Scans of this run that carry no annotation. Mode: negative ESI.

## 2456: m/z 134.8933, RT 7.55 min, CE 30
strong (>30%): 92.024 134.893
weak (<5%): 99.924 107.035

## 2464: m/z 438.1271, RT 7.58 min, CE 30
strong (>30%): 61.987

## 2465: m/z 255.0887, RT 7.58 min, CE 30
strong (>30%): 255.089
medium (5-30%): 212.083 219.845 237.870
weak (<5%): 50.922 147.933 158.979 196.053 222.804 240.065

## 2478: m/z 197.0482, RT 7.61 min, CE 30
strong (>30%): 96.959 197.048
medium (5-30%): 125.015 151.060 178.891 181.006
weak (<5%): 66.081 69.067 72.007 76.069 130.991 182.021

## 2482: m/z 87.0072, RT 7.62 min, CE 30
strong (>30%): 87.007
weak (<5%): 59.012 71.058

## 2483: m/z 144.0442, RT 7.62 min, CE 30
strong (>30%): 99.924
medium (5-30%): 100.924 144.044

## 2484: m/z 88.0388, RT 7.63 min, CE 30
strong (>30%): 88.039
medium (5-30%): 59.012 71.012
weak (<5%): 60.991

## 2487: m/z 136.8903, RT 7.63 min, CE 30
strong (>30%): 93.033 136.890
medium (5-30%): 93.044 109.003
weak (<5%): 92.049 94.028 99.924 108.044

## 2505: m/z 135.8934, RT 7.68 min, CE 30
strong (>30%): 92.024 93.033 135.893
medium (5-30%): 92.049 93.027 93.044 99.925 108.044 109.003

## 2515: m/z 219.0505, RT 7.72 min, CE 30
strong (>30%): 88.039 172.956
medium (5-30%): 65.960 78.008 143.006 146.081 154.946 173.014 177.090

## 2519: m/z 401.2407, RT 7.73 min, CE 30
strong (>30%): 61.987

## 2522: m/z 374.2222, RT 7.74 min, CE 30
strong (>30%): 70.698 72.674 73.727 102.535 148.425 149.678 248.472 266.368

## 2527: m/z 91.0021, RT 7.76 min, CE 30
strong (>30%): 71.046

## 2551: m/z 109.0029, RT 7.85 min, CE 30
strong (>30%): 66.033 109.003
medium (5-30%): 65.997 96.113
weak (<5%): 63.921 65.985

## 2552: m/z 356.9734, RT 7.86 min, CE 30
strong (>30%): 79.952 94.893 136.106 179.202 186.113 220.892 237.268 348.835

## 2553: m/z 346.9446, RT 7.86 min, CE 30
strong (>30%): 104.111 142.054 224.925 294.286

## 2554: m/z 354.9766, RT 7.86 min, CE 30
strong (>30%): 92.673 122.597
medium (5-30%): 53.011 56.226 61.136 64.833 118.455

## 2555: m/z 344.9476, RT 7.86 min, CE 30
strong (>30%): 58.900 60.068 61.986 114.849 154.142 242.236

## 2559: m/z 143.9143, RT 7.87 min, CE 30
strong (>30%): 99.924
medium (5-30%): 100.924 143.914
weak (<5%): 100.075

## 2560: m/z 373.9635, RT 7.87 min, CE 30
strong (>30%): 61.987

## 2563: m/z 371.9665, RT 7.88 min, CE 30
strong (>30%): 61.987

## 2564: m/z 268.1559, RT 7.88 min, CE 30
strong (>30%): 74.023
medium (5-30%): 268.156

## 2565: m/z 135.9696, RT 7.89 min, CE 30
strong (>30%): 92.024 93.033 135.970
medium (5-30%): 80.963 92.049 93.044 99.924 108.044 109.003

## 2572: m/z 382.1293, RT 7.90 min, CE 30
strong (>30%): 61.987

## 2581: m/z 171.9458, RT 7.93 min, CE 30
strong (>30%): 99.924 115.919 154.946 171.946
medium (5-30%): 111.080 127.074 130.086
weak (<5%): 74.023 85.028 127.111

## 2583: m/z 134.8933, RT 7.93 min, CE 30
strong (>30%): 92.024 134.893
weak (<5%): 99.924

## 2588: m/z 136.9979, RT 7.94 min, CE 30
strong (>30%): 93.033
medium (5-30%): 93.044 94.028 109.003
weak (<5%): 92.049 94.036 108.044

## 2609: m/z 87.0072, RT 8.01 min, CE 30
strong (>30%): 87.007
medium (5-30%): 59.012
weak (<5%): 50.520 65.504 70.385

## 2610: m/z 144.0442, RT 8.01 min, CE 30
strong (>30%): 99.924 144.044
medium (5-30%): 100.925
weak (<5%): 101.059

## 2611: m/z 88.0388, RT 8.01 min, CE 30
strong (>30%): 88.039
medium (5-30%): 59.012 71.012
weak (<5%): 54.960 60.991

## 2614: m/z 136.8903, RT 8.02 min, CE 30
strong (>30%): 93.033 136.890
medium (5-30%): 93.044 94.028 109.003
weak (<5%): 65.997 99.924

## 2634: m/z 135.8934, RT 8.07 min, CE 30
strong (>30%): 92.024 93.033 135.893
medium (5-30%): 92.049 93.027 93.044 99.924 108.044 109.003
weak (<5%): 65.013

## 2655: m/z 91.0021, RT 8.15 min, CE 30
strong (>30%): 58.984 77.981

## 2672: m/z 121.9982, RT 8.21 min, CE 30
strong (>30%): 94.028
medium (5-30%): 61.987 66.033 95.013

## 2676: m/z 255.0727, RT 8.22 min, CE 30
strong (>30%): 219.845 237.870
medium (5-30%): 61.987 74.023 135.931 136.169 188.863 189.845 207.265 213.244

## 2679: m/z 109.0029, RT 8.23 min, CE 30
strong (>30%): 66.033 109.003
medium (5-30%): 65.997 67.028
weak (<5%): 55.018

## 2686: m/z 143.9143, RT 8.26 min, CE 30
strong (>30%): 99.924
medium (5-30%): 100.924 143.914
weak (<5%): 100.075

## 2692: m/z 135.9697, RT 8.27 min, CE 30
strong (>30%): 92.024 93.033 135.970
medium (5-30%): 80.964 92.049 93.044 99.924 108.044 109.003

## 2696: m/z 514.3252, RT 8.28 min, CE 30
strong (>30%): 61.987

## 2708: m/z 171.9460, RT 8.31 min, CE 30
strong (>30%): 99.924 115.919 154.946 171.946
medium (5-30%): 74.023 93.033 111.080 116.919 127.075 127.111 130.086 136.861
weak (<5%): 128.070

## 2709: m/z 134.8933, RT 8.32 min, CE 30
strong (>30%): 92.024 134.893
weak (<5%): 99.924 107.035

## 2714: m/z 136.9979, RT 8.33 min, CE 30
strong (>30%): 93.033
medium (5-30%): 92.049 93.044 94.028 99.924 109.003
weak (<5%): 108.044

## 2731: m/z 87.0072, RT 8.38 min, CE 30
strong (>30%): 87.007
medium (5-30%): 59.012
weak (<5%): 50.741 56.421 74.310 79.306

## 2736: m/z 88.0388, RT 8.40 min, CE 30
strong (>30%): 88.039
medium (5-30%): 59.012 71.012

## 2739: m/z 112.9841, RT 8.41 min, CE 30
strong (>30%): 68.994
medium (5-30%): 69.033 85.028 112.984

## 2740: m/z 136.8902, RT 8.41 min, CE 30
strong (>30%): 93.033 136.890
medium (5-30%): 93.044 109.003
weak (<5%): 65.997 92.049 94.028

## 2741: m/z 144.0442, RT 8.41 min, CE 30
strong (>30%): 99.924 144.044
medium (5-30%): 100.924
weak (<5%): 100.075 101.059 115.919

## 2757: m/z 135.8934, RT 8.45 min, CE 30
strong (>30%): 92.024 93.033 135.893
medium (5-30%): 80.964 92.049 93.044 99.924 108.044 109.003

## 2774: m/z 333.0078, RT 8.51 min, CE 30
strong (>30%): 154.946 253.051
medium (5-30%): 172.957 254.054 287.044

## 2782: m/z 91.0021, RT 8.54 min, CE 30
strong (>30%): 80.092

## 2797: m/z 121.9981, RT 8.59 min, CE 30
strong (>30%): 94.028
medium (5-30%): 61.987 66.033 95.012

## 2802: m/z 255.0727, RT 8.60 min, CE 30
strong (>30%): 219.845 237.870
medium (5-30%): 57.016 182.784 251.126

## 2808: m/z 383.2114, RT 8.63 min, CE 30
strong (>30%): 383.212
weak (<5%): 81.888 94.979 125.925 141.947

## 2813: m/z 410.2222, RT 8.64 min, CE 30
strong (>30%): 410.223
weak (<5%): 56.940 71.020 124.006 254.023 309.250

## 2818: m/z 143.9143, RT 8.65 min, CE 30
strong (>30%): 99.924
medium (5-30%): 100.924 143.914
weak (<5%): 100.075

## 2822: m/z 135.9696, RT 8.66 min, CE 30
strong (>30%): 92.024 93.033 135.970
medium (5-30%): 65.997 80.964 92.049 93.027 93.044 99.924 108.044 109.003

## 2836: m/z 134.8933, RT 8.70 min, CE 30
strong (>30%): 134.893
medium (5-30%): 92.024
weak (<5%): 99.924 107.035

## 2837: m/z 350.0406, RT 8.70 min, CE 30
strong (>30%): 61.987
medium (5-30%): 116.927

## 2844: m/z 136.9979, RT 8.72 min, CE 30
strong (>30%): 93.033
medium (5-30%): 93.044 94.028 99.924 109.003

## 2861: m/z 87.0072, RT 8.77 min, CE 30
strong (>30%): 87.007
medium (5-30%): 59.012
weak (<5%): 59.984

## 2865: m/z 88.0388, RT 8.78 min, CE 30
strong (>30%): 88.039
medium (5-30%): 59.012 71.012
weak (<5%): 53.006 80.059

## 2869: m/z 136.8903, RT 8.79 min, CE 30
strong (>30%): 93.033 136.890
medium (5-30%): 93.044 109.003
weak (<5%): 92.049 94.028 99.924 108.044

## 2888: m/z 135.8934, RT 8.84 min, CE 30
strong (>30%): 92.024 93.033 135.893
medium (5-30%): 80.963 92.049 93.027 93.044 99.924 108.044 109.003

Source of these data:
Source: Mus musculus
Acquired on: Thermo Q Exactive Orbitrap
Time: day 21 after surgery
Material: kidney
Treatment: unilateral ischemia-reperfusion (UIR)
Strain: C57BL/6
Method: negative mode
Sample: surgery: UIR
Dataset: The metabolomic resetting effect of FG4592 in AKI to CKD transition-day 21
